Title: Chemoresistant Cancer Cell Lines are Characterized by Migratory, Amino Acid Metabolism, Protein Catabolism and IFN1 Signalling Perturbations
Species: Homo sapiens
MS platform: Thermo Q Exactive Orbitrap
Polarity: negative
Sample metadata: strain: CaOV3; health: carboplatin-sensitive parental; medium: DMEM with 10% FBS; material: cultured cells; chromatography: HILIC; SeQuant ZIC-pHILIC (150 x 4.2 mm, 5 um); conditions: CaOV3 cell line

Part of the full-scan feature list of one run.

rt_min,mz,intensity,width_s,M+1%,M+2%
10.87,292.140,7.4e5,30,-,-
10.89,494.177,4.1e6,12,25,-
10.89,581.374,1.2e6,19,-,-
10.89,155.010,9.9e5,10,-,-
10.90,103.015,3.2e6,11,-,-
10.90,274.800,1.7e6,18,-,-
10.90,176.071,9.7e5,49,-,-
10.90,198.864,8.7e5,45,-,-
10.90,121.041,7.3e5,18,-,-
10.90,229.790,6.7e5,11,-,-
10.92,150.017,2.0e6,23,-,-
10.92,227.201,1.6e6,129,-,-
10.92,230.103,1.0e6,9,-,-
10.92,221.789,6.0e5,9,-,-
10.93,136.863,5.0e6,20,-,-
10.93,128.022,4.7e6,5,-,-
10.93,89.030,1.0e6,34,-,-
10.93,337.010,9.7e5,11,-,-
10.93,191.019,6.9e5,13,-,-
10.93,226.083,6.3e5,7,-,-
10.95,128.051,5.0e6,4,-,-
10.95,275.088,3.9e6,9,12,-
10.95,187.072,3.1e6,15,-,-
10.95,276.798,2.2e6,16,-,-
10.95,294.119,1.9e6,13,-,-
10.95,230.766,1.6e6,7,-,-
10.96,232.763,2.4e6,8,-,-
10.96,234.761,2.1e6,6,-,-
10.96,89.034,9.1e5,6,-,-
10.96,236.758,8.2e5,7,-,-
10.96,199.170,6.9e5,20,-,-
10.96,189.864,6.2e5,11,-,-
10.98,310.733,5.0e6,11,-,-
10.98,185.868,3.0e6,17,-,-
10.98,209.827,2.4e6,16,-,-
10.98,116.035,2.1e6,12,-,-
10.98,116.899,2.0e6,11,-,-
10.98,403.661,1.4e6,9,-,-
10.99,298.760,4.6e6,14,-,-
10.99,316.726,2.6e6,14,-,-
10.99,243.944,1.9e6,10,-,-
10.99,401.663,1.2e6,9,-,-
10.99,405.659,8.1e5,7,-,-
10.99,295.767,6.9e5,10,-,-
10.99,318.724,6.2e5,6,-,-
11.01,187.866,2.6e6,16,-,-
11.01,293.099,1.3e6,7,-,-
11.03,470.631,8.2e5,8,-,-
11.03,163.061,7.6e5,17,-,-
11.04,587.200,8.3e5,9,-,-
11.04,241.928,6.2e5,10,-,-
11.04,243.926,5.6e5,9,-,-
11.06,583.345,5.6e5,12,-,-
11.07,165.076,4.2e6,12,-,-
11.07,126.019,4.1e6,13,6,-
11.07,514.324,3.7e6,25,29,6
11.07,320.115,1.3e6,14,-,-
11.07,89.018,1.0e6,15,-,-
11.09,423.161,2.8e6,11,21,-
11.09,303.765,1.7e6,54,-,-
11.09,145.028,8.6e5,6,-,-
11.10,166.054,4.2e6,111,-,-
11.10,137.035,1.3e6,12,-,-
11.10,293.176,5.6e5,25,-,-
11.12,119.035,2.6e6,18,-,-
11.12,410.141,2.5e6,9,23,-
11.12,513.328,2.1e6,25,-,-
11.12,285.799,1.6e6,30,-,-
11.12,215.067,7.7e5,11,-,-
11.12,741.497,6.4e5,18,-,-
11.13,131.009,3.9e6,11,-,-
11.13,158.082,2.5e6,15,-,-
11.13,247.939,1.4e6,11,-,-
11.13,147.029,7.5e5,15,-,-
11.13,359.015,6.6e5,9,-,-
11.13,148.025,5.5e5,9,-,-
11.15,194.868,4.3e6,137,-,-
11.15,557.255,3.5e6,10,29,7
11.15,371.218,3.1e6,30,24,-
11.15,451.328,2.4e6,23,27,-
11.15,341.119,1.9e6,11,-,-
11.15,227.976,1.3e6,13,-,-
11.15,287.797,8.2e5,28,-,-
11.15,378.020,7.9e5,13,-,-
11.15,229.974,6.9e5,11,-,-
11.15,319.076,5.8e5,8,-,-
11.15,188.036,5.5e5,9,-,-
11.16,239.059,3.0e6,10,-,-
11.16,256.094,2.6e6,12,-,-
11.16,245.942,2.0e6,22,-,-
11.16,283.801,1.4e6,25,-,-
11.16,740.494,1.4e6,22,-,-
11.16,192.033,1.3e6,31,-,-
11.16,297.094,1.2e6,8,-,-
11.16,376.022,1.0e6,12,-,-
11.16,175.061,8.0e5,38,-,-
11.16,427.176,6.6e5,7,-,-
11.16,171.066,6.5e5,14,-,-
11.18,425.177,3.4e6,16,-,-
11.18,234.134,7.4e5,12,-,-
